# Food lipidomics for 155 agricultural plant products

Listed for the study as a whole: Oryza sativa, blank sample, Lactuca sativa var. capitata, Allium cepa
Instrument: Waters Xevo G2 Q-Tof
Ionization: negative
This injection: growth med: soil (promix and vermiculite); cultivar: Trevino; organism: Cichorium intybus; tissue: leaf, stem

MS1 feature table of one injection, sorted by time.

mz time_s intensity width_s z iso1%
938.535 353 7.1e2 6 - -
868.613 353 4.9e2 3 - -
951.514 353 2.9e2 3 - -
876.635 353 1.7e2 4 - -
900.718 353 7.1e2 3 - -
897.678 354 6.4e2 3 1 42
565.509 354 6.1e2 3 - -
1055.750 354 2.4e2 4 - -
691.433 354 2.3e2 4 - -
485.281 354 1.7e2 2 - -
763.589 354 4.7e2 5 - -
748.654 354 4.2e2 6 - -
939.542 354 2.4e2 15 - -
803.568 354 1.5e2 5 - -
724.645 355 3.2e2 4 1 65
844.614 355 3.2e2 3 - -
521.524 355 2.9e2 12 - -
134.895 355 2.5e2 5 - -
123.057 355 2.0e2 5 - -
792.595 357 6.1e2 3 - -
696.647 357 3.2e2 5 - -
856.608 357 6.6e2 10 - -
876.649 357 6.1e2 6 - -
898.687 357 4.5e2 4 - -
811.617 357 3.2e2 8 - -
877.628 357 1.8e2 7 - -
930.715 358 5.1e2 6 - -
322.714 358 2.3e2 4 - -
515.509 359 6.9e2 7 - -
835.619 359 6.7e2 6 - -
626.501 359 4.4e2 4 - -
881.670 359 2.6e2 6 - -
924.604 360 4.9e2 9 - -
978.755 360 4.2e2 3 - -
693.442 360 5.3e2 9 - -
868.594 360 4.8e2 8 - -
862.642 360 3.4e2 5 - -
926.582 360 2.9e2 5 - -
802.556 360 2.8e2 7 - -
838.629 360 2.7e2 8 - -
